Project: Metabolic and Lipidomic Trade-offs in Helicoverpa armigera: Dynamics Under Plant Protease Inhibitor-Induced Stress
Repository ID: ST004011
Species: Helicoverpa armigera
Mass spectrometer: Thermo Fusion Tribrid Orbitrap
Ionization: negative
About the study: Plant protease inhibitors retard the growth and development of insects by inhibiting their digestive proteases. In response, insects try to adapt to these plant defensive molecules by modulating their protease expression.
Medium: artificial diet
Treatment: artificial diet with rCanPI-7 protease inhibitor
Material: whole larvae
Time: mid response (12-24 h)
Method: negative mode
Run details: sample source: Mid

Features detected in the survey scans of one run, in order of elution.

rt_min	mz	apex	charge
0.59	258.0449	4.3e4	-
0.59	551.2489	3.4e4	-
0.59	355.1641	3.3e4	-
0.59	714.3502	2.8e4	-
0.59	257.0786	2.8e4	-
0.59	658.2869	2.8e4	-
0.59	491.2160	2.5e4	-
0.59	601.2650	2.3e4	-
0.59	484.2426	2.1e4	-
0.62	501.1956	1.0e5	1
0.62	242.0806	9.7e4	-
0.62	319.0291	9.5e4	-
0.62	261.0235	9.2e4	-
0.62	259.1307	8.8e4	-
0.62	397.2105	8.7e4	-
0.62	282.0852	8.2e4	-
0.62	277.1201	7.8e4	-
0.62	308.0761	6.8e4	-
0.62	447.1157	6.6e4	-
0.62	332.0374	6.1e4	-
0.62	341.1475	5.5e4	-
0.62	487.1797	5.4e4	-
0.62	379.1006	5.3e4	-
0.62	288.1210	5.2e4	-
0.62	284.1260	4.6e4	-
0.62	299.0991	4.4e4	-
0.62	469.1187	4.4e4	-
0.62	293.1152	4.4e4	-
0.62	323.1257	3.9e4	-
0.62	270.1468	3.9e4	-
0.62	284.1624	3.8e4	-
0.62	258.1467	3.8e4	-
0.62	296.1006	3.7e4	-
0.62	308.0994	3.7e4	-
0.62	512.2707	3.7e4	-
0.62	313.0984	3.6e4	-
0.62	460.1478	3.2e4	-
0.62	381.1784	3.1e4	-
0.62	483.2382	3.1e4	-
0.62	288.0846	3.1e4	-
0.62	326.1255	3.1e4	-
0.62	477.1268	2.9e4	-
0.62	371.1936	2.9e4	-
0.62	341.1840	2.9e4	-
0.62	275.1044	2.8e4	-
0.62	299.0780	2.6e4	-
0.62	411.1895	2.5e4	-
0.62	346.0769	2.5e4	-
0.62	253.0937	2.4e4	-
0.62	314.1731	2.4e4	-
0.62	475.1470	2.3e4	-
0.62	315.1095	2.3e4	-
0.62	535.2905	2.3e4	-
0.62	345.0835	2.2e4	-
0.62	308.1484	2.1e4	-
0.62	413.2418	2.1e4	-
0.62	283.0692	1.9e4	-
0.62	272.1260	1.6e4	-
0.65	319.1017	8.8e4	-
0.65	480.9092	8.8e4	-
0.65	327.0247	8.2e4	-
0.65	325.1262	7.4e4	-
0.65	310.1155	7.2e4	-
0.65	314.1255	6.9e4	-
0.65	413.0499	6.8e4	-
0.65	312.0613	6.4e4	-
0.65	386.0636	6.4e4	-
0.65	371.0064	5.9e4	-
0.65	288.0612	5.8e4	-
0.65	280.9092	5.7e4	-
0.65	269.1251	5.6e4	-
0.65	267.9640	5.4e4	-
0.65	261.0291	5.1e4	-
0.65	269.0886	5.1e4	-
0.65	312.0961	4.7e4	-
0.65	277.0160	4.7e4	-
0.65	385.1630	4.6e4	-
0.65	364.8703	4.5e4	-
0.65	344.1362	4.4e4	-
0.65	297.1200	4.4e4	-
0.65	385.1417	4.3e4	-
0.65	292.0683	4.2e4	-
0.65	315.0725	3.9e4	-
0.65	478.1409	3.8e4	-
0.65	445.1479	3.7e4	-
0.65	307.0347	3.6e4	-
0.65	312.1098	3.5e4	-
0.65	342.1777	3.1e4	-
0.65	271.0708	3.1e4	-
0.65	455.2781	3.1e4	-
0.65	494.1687	3.1e4	-
0.65	447.1514	3.0e4	-
0.65	325.1055	2.9e4	-
0.65	278.0889	2.9e4	-
0.65	276.0734	2.8e4	-
0.65	319.0558	2.7e4	-
0.65	435.2257	2.7e4	-
0.65	460.1834	2.6e4	-
0.65	360.2381	2.6e4	-
0.65	314.9842	2.5e4	-
